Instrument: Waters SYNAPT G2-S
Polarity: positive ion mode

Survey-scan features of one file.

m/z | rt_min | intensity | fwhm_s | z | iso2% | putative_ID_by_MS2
149.013 | 1.49 | 2.2e3 | 6 | 1 | - |
182.174 | 1.52 | 5.3e3 | 3 | 1 | - |
240.211 | 1.52 | 4.8e3 | 3 | 1 | - |
230.227 | 1.52 | 2.5e3 | 3 | 1 | - |
343.264 | 1.52 | 1.6e3 | 3 | 1 | - |
268.239 | 1.52 | 1.5e3 | 3 | - | - |
400.305 | 1.52 | 1.2e3 | 3 | - | - |
425.150 | 1.52 | 9.2e2 | 3 | - | - |
394.271 | 1.53 | 9.1e2 | 3 | - | - |
335.089 | 1.54 | 9.1e2 | 2 | - | - |
111.082 | 1.55 | 1.3e3 | 2 | - | - |
981.197 | 1.55 | 9.9e2 | 3 | - | - |
352.183 | 1.55 | 8.9e2 | 2 | - | - |
194.100 | 1.56 | 2.1e3 | 13 | - | - |
139.990 | 1.59 | 1.0e3 | 11 | - | - |
111.082 | 1.61 | 1.9e3 | 4 | - | - |
908.174 | 1.64 | 2.1e3 | 5 | 1 | 9 |
1131.209 | 1.72 | 1.2e3 | 4 | - | - |
907.166 | 1.74 | 1.0e3 | 2 | - | - |
1057.205 | 1.74 | 9.5e2 | 4 | - | - |
908.176 | 1.78 | 1.7e3 | 9 | - | - |
1129.213 | 1.80 | 1.8e3 | 14 | - | - |
1130.212 | 1.81 | 1.8e3 | 17 | 1 | 45 |
1131.209 | 1.81 | 1.1e3 | 10 | - | - |
1128.212 | 1.82 | 1.5e3 | 17 | - | - |
752.168 | 1.90 | 1.1e3 | 18 | - | - |
1129.229 | 1.91 | 8.8e2 | 2 | - | - |
1058.198 | 1.93 | 1.0e3 | 16 | 1 | - |
1055.201 | 1.94 | 2.5e3 | 35 | - | - |
983.177 | 1.95 | 1.1e3 | 4 | - | - |
910.172 | 1.95 | 9.9e2 | 4 | - | - |
907.177 | 1.98 | 2.9e3 | 82 | - | - |
1131.212 | 1.98 | 1.1e3 | 14 | - | - |
1129.214 | 1.98 | 1.6e3 | 18 | - | - |
281.026 | 1.98 | 1.2e3 | 20 | - | - |
758.153 | 1.98 | 7.4e3 | 159 | - | - |
685.141 | 1.98 | 4.6e3 | 144 | - | - |
981.189 | 1.98 | 2.7e3 | 35 | 1 | - |
1056.200 | 1.98 | 2.1e3 | 27 | 1 | - |
687.139 | 1.98 | 1.6e3 | 29 | 1 | - |
760.151 | 1.99 | 4.4e3 | 32 | 1 | 29 |
833.165 | 1.99 | 3.6e3 | 34 | - | - |
834.163 | 1.99 | 3.5e3 | 32 | - | - |
908.175 | 1.99 | 2.8e3 | 33 | 1 | - |
1054.201 | 1.99 | 2.3e3 | 41 | - | - |
984.187 | 2.01 | 9.4e2 | 18 | - | - |
536.118 | 2.04 | 1.4e3 | 6 | - | - |
759.153 | 2.07 | 5.3e3 | 159 | - | - |
835.163 | 2.13 | 2.0e3 | 20 | - | - |
488.466 | 2.14 | 1.2e3 | 8 | - | - |
980.189 | 2.15 | 2.9e3 | 34 | - | - |
516.494 | 2.15 | 1.6e3 | 11 | - | - |
514.488 | 2.15 | 2.1e4 | 16 | - | - |
832.164 | 2.15 | 4.6e3 | 159 | - | - |
487.462 | 2.15 | 4.2e3 | 17 | - | - |
536.116 | 2.15 | 1.9e3 | 75 | - | - |
570.545 | 2.15 | 1.4e3 | 7 | - | - |
458.431 | 2.16 | 1.8e4 | 17 | 1 | 7 |
258.256 | 2.16 | 1.3e3 | 20 | - | - |
610.129 | 2.16 | 4.9e3 | 142 | 1 | - |
906.177 | 2.16 | 3.5e3 | 59 | - | - |
486.459 | 2.17 | 1.2e4 | 16 | - | - |
515.491 | 2.17 | 8.0e3 | 15 | - | - |
983.188 | 2.17 | 1.4e3 | 32 | - | - |
214.234 | 2.17 | 2.6e3 | 28 | - | - |
355.038 | 2.17 | 1.2e3 | 33 | - | - |
684.141 | 2.23 | 7.9e3 | 142 | - | - |
686.139 | 2.24 | 3.8e3 | 138 | - | - |
550.578 | 2.24 | 2.0e3 | 24 | 1 | - |
752.170 | 2.24 | 1.3e3 | 10 | - | - |
537.117 | 2.24 | 1.2e3 | 21 | - | - |
242.262 | 2.24 | 1.2e3 | 31 | 1 | - |
402.372 | 2.27 | 9.4e2 | 15 | 1 | - |
326.349 | 2.30 | 2.7e3 | 14 | - | - |
268.276 | 2.33 | 2.1e3 | 18 | 1 | - |
360.330 | 2.34 | 1.1e5 | 24 | 1 | 3 |
612.127 | 2.34 | 2.2e3 | 127 | 1 | 13 |
139.990 | 2.34 | 9.2e2 | 21 | - | - |
388.358 | 2.34 | 1.2e3 | 11 | - | - |
1054.201 | 2.41 | 1.7e3 | 32 | - | - |
241.250 | 2.41 | 1.7e3 | 17 | - | - |
332.301 | 2.41 | 6.2e5 | 28 | 1 | 2 |
240.247 | 2.45 | 9.2e3 | 21 | - | - |
212.218 | 2.46 | 1.4e3 | 14 | - | - |
304.273 | 2.46 | 7.7e4 | 24 | 1 | 2 |
761.145 | 2.52 | 1.3e3 | 6 | - | - |
284.306 | 2.63 | 5.6e3 | 32 | 1 | - |
1131.210 | 2.63 | 9.2e2 | 7 | - | - |
348.294 | 2.68 | 1.5e3 | 10 | 1 | - |
982.187 | 2.69 | 2.2e3 | 22 | - | - |
111.082 | 2.75 | 9.3e2 | 5 | - | - |
762.149 | 2.80 | 9.6e2 | 17 | - | - |
1055.202 | 2.82 | 1.8e3 | 30 | - | - |
1129.202 | 2.82 | 1.1e3 | 3 | - | - |
1054.209 | 2.82 | 1.0e3 | 3 | - | - |
112.886 | 2.85 | 1.5e3 | 86 | - | - |
1130.209 | 2.86 | 1.3e3 | 6 | - | - |
910.172 | 2.86 | 8.9e2 | 3 | - | - |
836.161 | 2.91 | 9.4e2 | 4 | 1 | - |
834.163 | 2.91 | 2.9e3 | 70 | - | - |
1056.206 | 3.13 | 1.5e3 | 3 | - | - |
1056.198 | 3.13 | 1.8e3 | 20 | - | - |
1055.203 | 3.24 | 1.7e3 | 29 | - | - |
214.234 | 3.25 | 1.5e3 | 6 | - | - |
1130.212 | 3.30 | 1.4e3 | 49 | - | - |
1128.211 | 3.30 | 1.1e3 | 9 | - | - |
983.188 | 3.36 | 1.4e3 | 36 | - | - |
752.168 | 3.36 | 8.8e2 | 6 | - | - |
909.175 | 3.37 | 1.1e3 | 5 | - | - |
388.359 | 3.48 | 9.1e2 | 5 | - | - |
1056.200 | 3.48 | 1.8e3 | 34 | - | - |
1054.201 | 3.53 | 1.9e3 | 35 | - | - |
687.139 | 3.53 | 1.5e3 | 58 | - | - |
908.175 | 3.53 | 2.4e3 | 45 | - | - |
909.175 | 3.59 | 1.4e3 | 17 | - | - |
762.149 | 3.62 | 9.7e2 | 31 | - | - |
111.082 | 3.65 | 1.0e3 | 7 | - | - |
982.187 | 3.70 | 2.2e3 | 25 | - | - |
1128.213 | 3.70 | 1.2e3 | 22 | - | - |
909.181 | 3.70 | 1.1e3 | 4 | - | - |
834.163 | 3.70 | 2.6e3 | 39 | - | - |
149.013 | 3.76 | 1.8e3 | 105 | - | - |
611.129 | 3.80 | 2.5e3 | 24 | - | - |
752.168 | 3.81 | 1.1e3 | 15 | 1 | - |
242.262 | 3.81 | 9.1e2 | 40 | - | - |
1130.220 | 3.81 | 8.9e2 | 2 | - | - |
1131.210 | 3.83 | 9.1e2 | 8 | 1 | - |
980.188 | 3.92 | 2.2e3 | 35 | - | - |
687.135 | 3.92 | 1.3e3 | 7 | - | - |
268.276 | 3.92 | 1.2e3 | 90 | - | - |
1056.199 | 3.93 | 1.7e3 | 23 | 1 | - |
182.174 | 4.03 | 1.9e3 | 92 | - | - |
194.100 | 4.04 | 1.0e3 | 9 | - | - |
284.306 | 4.04 | 3.8e3 | 44 | - | - |
1128.212 | 4.04 | 1.1e3 | 21 | - | - |
751.165 | 4.14 | 2.2e3 | 43 | - | - |
1131.211 | 4.14 | 9.1e2 | 17 | - | - |
983.183 | 4.21 | 1.2e3 | 2 | - | - |
258.256 | 4.21 | 1.1e3 | 17 | 1 | - |
112.886 | 4.26 | 9.8e2 | 18 | - | - |
1054.206 | 4.26 | 1.7e3 | 4 | - | - |
1056.199 | 4.37 | 1.4e3 | 10 | - | - |
833.164 | 4.38 | 2.9e3 | 9 | - | - |
550.579 | 4.38 | 1.4e3 | 28 | - | - |
388.358 | 4.43 | 9.1e2 | 4 | - | - |
1128.214 | 4.44 | 1.0e3 | 8 | - | - |
906.176 | 4.44 | 2.7e3 | 22 | - | - |
836.162 | 4.44 | 9.9e2 | 5 | 1 | - |
348.295 | 4.44 | 9.9e2 | 16 | - | - |
242.262 | 4.49 | 1.0e3 | 2 | - | - |
761.150 | 4.49 | 1.7e3 | 6 | 1 | - |
1129.213 | 4.49 | 1.1e3 | 3 | 1 | - |
684.191 | 4.55 | 3.8e3 | 35 | - | - |
459.467 | 4.55 | 2.8e3 | 60 | - | - |
760.207 | 4.55 | 2.6e3 | 25 | - | - |
610.173 | 4.55 | 2.3e3 | 16 | 1 | 40 |
487.498 | 4.55 | 2.0e3 | 32 | - | - |
835.218 | 4.55 | 9.6e2 | 1 | - | - |
907.244 | 4.55 | 2.2e3 | 22 | - | - |
149.024 | 4.55 | 1.2e3 | 28 | - | - |
685.191 | 4.59 | 2.6e3 | 34 | - | - |
908.242 | 4.59 | 2.0e3 | 14 | - | - |
981.260 | 4.59 | 1.7e3 | 15 | - | - |
1054.277 | 4.59 | 1.4e3 | 6 | - | - |
612.171 | 4.59 | 1.1e3 | 10 | - | - |
332.326 | 4.59 | 3.1e5 | 123 | - | - |
759.208 | 4.59 | 3.4e3 | 36 | - | - |
686.189 | 4.59 | 2.1e3 | 15 | - | - |
761.208 | 4.59 | 1.4e3 | 10 | 1 | - |
1130.296 | 4.59 | 9.3e2 | 7 | - | - |
906.243 | 4.59 | 2.8e3 | 18 | - | - |
1128.295 | 4.59 | 1.1e3 | 5 | - | - |
214.249 | 4.61 | 1.3e3 | 16 | - | - |
268.296 | 4.61 | 1.0e3 | 56 | - | - |
360.357 | 4.61 | 5.2e4 | 122 | - | - |
1055.279 | 4.61 | 1.4e3 | 15 | - | - |
326.372 | 4.61 | 1.5e3 | 11 | - | - |
536.156 | 4.65 | 1.0e3 | 7 | - | - |
514.526 | 4.66 | 8.6e3 | 109 | - | - |
458.464 | 4.66 | 7.9e3 | 107 | - | - |
333.329 | 4.66 | 6.8e4 | 122 | 1 | - |
834.226 | 4.66 | 2.1e3 | 24 | 1 | 30 |
284.326 | 4.66 | 3.1e3 | 114 | - | - |
362.363 | 4.66 | 2.0e3 | 41 | - | - |
983.260 | 4.66 | 1.0e3 | 17 | - | - |
687.190 | 4.70 | 9.0e2 | 4 | - | - |
182.187 | 4.70 | 2.3e3 | 4 | - | - |
758.208 | 4.71 | 4.3e3 | 31 | - | - |
361.360 | 4.71 | 1.3e4 | 121 | - | - |
909.241 | 4.71 | 1.1e3 | 6 | - | - |
258.275 | 4.71 | 8.9e2 | 21 | - | - |
761.206 | 4.72 | 1.4e3 | 20 | - | - |
306.302 | 4.72 | 1.3e3 | 36 | - | - |
515.529 | 4.83 | 3.4e3 | 69 | - | - |
982.266 | 4.83 | 1.2e3 | 3 | - | - |
686.189 | 4.87 | 1.7e3 | 31 | - | - |
835.226 | 4.88 | 1.3e3 | 3 | - | - |
240.265 | 4.88 | 4.9e3 | 130 | - | - |
833.226 | 4.88 | 2.5e3 | 35 | - | - |
550.618 | 5.04 | 1.1e3 | 8 | - | - |
751.220 | 5.05 | 2.0e3 | 55 | 1 | - |
761.208 | 5.15 | 9.3e2 | 11 | - | - |
306.301 | 5.15 | 1.3e3 | 7 | - | - |
1055.283 | 5.19 | 1.0e3 | 8 | - | - |
833.218 | 5.23 | 1.0e3 | 3 | - | - |
982.269 | 5.26 | 1.0e3 | 4 | - | - |
214.249 | 5.27 | 1.2e3 | 5 | - | - |
761.199 | 5.27 | 9.6e2 | 1 | 1 | 18 |
348.320 | 5.27 | 1.2e3 | 18 | - | - |
752.222 | 5.33 | 1.1e3 | 3 | - | - |
487.498 | 5.33 | 1.9e3 | 41 | - | - |
306.303 | 5.36 | 9.9e2 | 4 | - | - |
761.198 | 5.37 | 9.1e2 | 4 | - | - |
686.189 | 5.38 | 1.5e3 | 16 | - | - |
194.114 | 5.40 | 9.9e2 | 7 | - | - |
982.267 | 5.47 | 1.3e3 | 2 | - | - |
909.241 | 5.48 | 9.4e2 | 16 | - | - |
834.228 | 5.55 | 1.9e3 | 4 | - | - |
686.195 | 5.56 | 8.9e2 | 3 | - | - |
1128.291 | 5.62 | 1.0e3 | 8 | - | - |
984.253 | 5.64 | 9.5e2 | 10 | - | - |
253.113 | 5.72 | 9.2e2 | 7 | - | - |
1131.293 | 5.73 | 1.0e3 | 5 | - | - |
214.250 | 5.74 | 9.8e2 | 51 | - | - |
906.243 | 5.77 | 3.3e3 | 76 | - | - |
1055.279 | 5.77 | 1.9e3 | 17 | - | - |
983.259 | 5.77 | 1.5e3 | 52 | - | - |
1057.277 | 5.77 | 1.2e3 | 34 | - | - |
981.261 | 5.78 | 2.5e3 | 52 | - | - |
1129.295 | 5.78 | 1.3e3 | 29 | - | - |
324.143 | 5.79 | 1.1e3 | 22 | 1 | - |
761.206 | 5.80 | 1.3e3 | 24 | - | - |
908.243 | 5.81 | 2.7e3 | 100 | - | - |
182.078 | 5.81 | 1.6e3 | 13 | - | - |
910.239 | 5.81 | 9.3e2 | 13 | - | - |
835.224 | 5.86 | 1.6e3 | 36 | - | - |
1130.291 | 5.94 | 1.3e3 | 4 | - | - |
758.209 | 5.96 | 3.3e3 | 3 | - | - |
183.191 | 5.98 | 1.3e3 | 5 | - | - |
832.226 | 5.98 | 4.2e3 | 100 | 1 | - |
1056.277 | 5.99 | 2.0e3 | 13 | - | - |
1128.295 | 5.99 | 1.2e3 | 21 | - | - |
240.228 | 5.99 | 1.2e3 | 54 | - | - |
909.242 | 5.99 | 1.5e3 | 31 | 1 | - |
212.234 | 5.99 | 1.3e3 | 18 | - | - |
758.208 | 6.06 | 4.2e3 | 106 | - | - |
980.260 | 6.06 | 2.8e3 | 35 | - | - |
149.024 | 6.06 | 1.2e3 | 28 | - | - |
1057.283 | 6.14 | 9.2e2 | 3 | - | - |
909.246 | 6.15 | 1.3e3 | 2 | - | - |
1056.288 | 6.16 | 1.1e3 | 3 | - | - |
326.373 | 6.19 | 1.2e3 | 9 | 1 | - |
326.375 | 6.30 | 9.7e2 | 5 | - | - |
111.090 | 6.36 | 1.1e3 | 4 | - | - |
907.244 | 6.40 | 3.0e3 | 101 | - | - |
98.974 | 6.45 | 4.0e3 | 131 | - | - |
1057.279 | 6.46 | 1.3e3 | 22 | 1 | - |
835.225 | 6.47 | 1.5e3 | 28 | 1 | 25 |
761.208 | 6.51 | 1.0e3 | 25 | 1 | - |
1129.298 | 6.52 | 1.2e3 | 22 | - | - |
982.260 | 6.64 | 2.4e3 | 77 | - | - |
186.055 | 6.64 | 1.1e3 | 49 | - | - |
319.127 | 6.64 | 9.9e2 | 27 | - | - |
835.227 | 6.68 | 1.3e3 | 16 | - | - |
980.262 | 6.68 | 2.5e3 | 65 | - | - |
1054.280 | 6.68 | 2.1e3 | 6 | - | - |
1056.278 | 6.69 | 1.9e3 | 12 | - | - |
302.101 | 6.69 | 1.8e3 | 50 | - | - |
182.188 | 6.75 | 6.1e3 | 124 | - | - |
194.115 | 6.75 | 3.2e3 | 67 | - | - |
1057.283 | 6.76 | 9.1e2 | 7 | - | - |
1128.291 | 6.79 | 9.3e2 | 6 | - | - |
1057.280 | 6.85 | 9.8e2 | 18 | - | - |
1128.296 | 6.86 | 1.0e3 | 7 | - | - |
149.024 | 6.90 | 1.1e3 | 10 | - | - |
139.048 | 6.97 | 1.7e3 | 10 | - | - |
280.114 | 6.98 | 1.5e3 | 19 | - | - |
835.220 | 6.99 | 1.1e3 | 5 | 1 | - |
382.264 | 6.99 | 9.3e2 | 10 | - | - |
835.226 | 7.01 | 1.4e3 | 16 | 1 | - |
111.090 | 7.09 | 5.2e3 | 8 | 1 | - |
170.127 | 7.09 | 3.6e3 | 9 | 1 | - |
129.101 | 7.10 | 3.4e3 | 7 | - | - |
1056.278 | 7.14 | 1.5e3 | 9 | 1 | - |
417.162 | 7.14 | 9.7e2 | 12 | - | - |
373.136 | 7.14 | 1.0e3 | 24 | - | - |
1130.302 | 7.14 | 9.5e2 | 9 | - | - |
182.079 | 7.14 | 3.7e3 | 51 | - | - |
834.226 | 7.14 | 2.9e3 | 24 | - | - |
982.262 | 7.14 | 2.2e3 | 21 | - | - |
684.191 | 7.14 | 1.8e3 | 27 | - | - |
226.104 | 7.14 | 1.6e3 | 65 | - | - |
761.211 | 7.14 | 1.2e3 | 11 | 1 | - |
307.124 | 7.14 | 1.1e3 | 17 | - | - |
554.283 | 7.14 | 9.3e2 | 8 | - | - |
435.172 | 7.14 | 9.0e2 | 9 | - | - |
199.105 | 7.15 | 1.1e3 | 18 | - | - |
378.157 | 7.15 | 1.1e3 | 3 | - | - |
483.248 | 7.17 | 1.2e3 | 10 | - | - |
395.186 | 7.17 | 9.0e2 | 12 | 1 | - |
154.084 | 7.18 | 2.6e3 | 65 | - | - |
346.126 | 7.18 | 1.7e3 | 50 | 1 | - |
351.150 | 7.18 | 1.2e3 | 14 | - | - |
359.119 | 7.18 | 1.1e3 | 17 | 1 | - |
152.068 | 7.18 | 9.7e2 | 22 | - | - |
187.141 | 7.18 | 2.6e3 | 19 | - | - |
408.172 | 7.18 | 1.8e3 | 19 | - | - |
337.137 | 7.19 | 2.2e3 | 64 | - | - |
253.115 | 7.19 | 2.1e3 | 18 | - | - |
908.248 | 7.19 | 1.9e3 | 6 | - | - |
324.145 | 7.19 | 1.1e3 | 23 | - | - |
430.155 | 7.19 | 9.1e2 | 4 | - | - |
208.094 | 7.20 | 1.2e3 | 24 | - | - |
685.192 | 7.20 | 1.6e3 | 23 | - | - |
306.302 | 7.20 | 1.4e3 | 26 | - | - |
761.204 | 7.20 | 1.0e3 | 3 | - | - |
751.221 | 7.24 | 1.8e3 | 27 | - | - |
128.117 | 7.32 | 3.3e3 | 5 | 1 | - |
84.080 | 7.33 | 8.9e2 | 5 | - | - |
759.210 | 7.37 | 1.9e3 | 22 | - | - |
760.208 | 7.37 | 1.6e3 | 12 | 1 | 25 |
752.224 | 7.37 | 9.5e2 | 5 | 1 | - |
833.220 | 7.37 | 9.1e2 | 2 | - | - |
908.241 | 7.39 | 1.1e3 | 4 | - | - |
980.261 | 7.47 | 1.0e3 | 22 | 1 | - |
982.259 | 7.52 | 1.0e3 | 4 | - | - |
907.244 | 7.54 | 1.4e3 | 14 | - | - |
981.262 | 7.55 | 1.2e3 | 3 | - | - |
833.228 | 7.60 | 1.4e3 | 14 | - | - |
164.126 | 7.60 | 9.2e2 | 3 | - | - |
982.266 | 7.60 | 9.0e2 | 5 | - | - |
760.208 | 7.64 | 1.3e3 | 10 | - | - |
908.240 | 7.64 | 1.0e3 | 11 | - | - |
685.196 | 7.65 | 9.0e2 | 5 | - | - |
832.226 | 7.69 | 1.8e3 | 26 | - | - |
111.090 | 7.73 | 1.7e3 | 3 | - | - |
980.264 | 7.77 | 9.2e2 | 6 | - | - |
348.320 | 7.78 | 1.1e3 | 46 | - | - |
907.251 | 7.82 | 9.8e2 | 3 | - | - |
832.227 | 7.82 | 1.8e3 | 22 | - | - |
907.251 | 7.89 | 1.2e3 | 2 | - | - |
684.195 | 7.92 | 1.1e3 | 4 | - | - |
194.115 | 8.00 | 4.2e3 | 35 | 1 | - |
346.128 | 8.02 | 9.1e2 | 3 | - | - |
337.136 | 8.03 | 1.3e3 | 12 | - | - |
98.974 | 8.08 | 4.0e3 | 37 | - | - |
980.268 | 8.11 | 9.1e2 | 1 | - | - |
111.090 | 8.21 | 1.1e3 | 4 | - | - |
980.261 | 8.24 | 1.2e3 | 20 | - | - |
324.144 | 8.24 | 1.0e3 | 11 | - | - |
199.105 | 8.25 | 1.1e3 | 10 | - | - |
908.242 | 8.25 | 1.5e3 | 30 | 1 | - |
373.138 | 8.26 | 1.1e3 | 3 | - | - |
909.238 | 8.29 | 8.8e2 | 5 | - | - |
346.126 | 8.29 | 1.3e3 | 8 | 1 | - |
280.113 | 8.29 | 8.9e2 | 18 | - | - |
1054.278 | 8.30 | 9.5e2 | 7 | 1 | - |
302.100 | 8.32 | 1.8e3 | 21 | - | - |
980.260 | 8.32 | 1.4e3 | 4 | - | - |
354.233 | 8.35 | 3.0e3 | 11 | 1 | - |
337.137 | 8.36 | 1.8e3 | 23 | - | - |
432.172 | 8.36 | 9.2e2 | 5 | - | - |
983.263 | 8.38 | 8.9e2 | 14 | - | - |
187.141 | 8.38 | 5.2e3 | 25 | - | - |
906.243 | 8.38 | 1.9e3 | 17 | - | - |
760.210 | 8.39 | 1.1e3 | 5 | - | - |
208.094 | 8.39 | 1.0e3 | 10 | - | - |
339.222 | 8.39 | 1.3e3 | 8 | - | - |
751.219 | 8.39 | 9.5e2 | 13 | - | - |
226.104 | 8.39 | 1.4e3 | 61 | - | - |
154.084 | 8.41 | 2.5e3 | 181 | - | - |
111.091 | 8.44 | 9.4e2 | 5 | - | - |
324.142 | 8.44 | 9.1e2 | 5 | - | - |
835.222 | 8.46 | 9.8e2 | 13 | - | - |
1056.277 | 8.50 | 1.1e3 | 7 | - | - |
981.262 | 8.52 | 1.5e3 | 49 | - | - |
909.240 | 8.53 | 1.1e3 | 4 | - | - |
359.118 | 8.56 | 2.1e3 | 10 | - | - |
430.155 | 8.58 | 1.4e3 | 7 | 1 | - |
186.056 | 8.58 | 9.7e2 | 5 | - | - |
982.250 | 8.61 | 9.2e2 | 6 | - | - |
365.100 | 8.62 | 9.7e2 | 10 | - | - |
980.262 | 8.62 | 1.3e3 | 11 | - | - |
1055.280 | 8.63 | 9.5e2 | 19 | - | - |
414.162 | 8.69 | 1.4e3 | 44 | - | - |
340.218 | 8.69 | 1.0e3 | 7 | 1 | - |
685.193 | 8.70 | 1.0e3 | 7 | - | - |
432.172 | 8.70 | 9.4e2 | 12 | - | - |
907.244 | 8.70 | 1.7e3 | 49 | - | - |
982.262 | 8.70 | 1.3e3 | 24 | - | - |
906.244 | 8.72 | 2.0e3 | 18 | - | - |
306.302 | 8.73 | 1.2e3 | 25 | - | - |
686.192 | 8.73 | 9.3e2 | 27 | - | - |
461.198 | 8.73 | 9.2e2 | 19 | - | - |
194.115 | 8.76 | 4.3e3 | 26 | - | - | C11H16NO2+
199.105 | 8.77 | 1.3e3 | 4 | - | - |
306.300 | 8.79 | 1.2e3 | 2 | - | - |
362.364 | 8.80 | 1.1e3 | 10 | - | - |
324.146 | 8.80 | 9.6e2 | 8 | - | - |
354.233 | 8.81 | 1.5e3 | 5 | 1 | - |
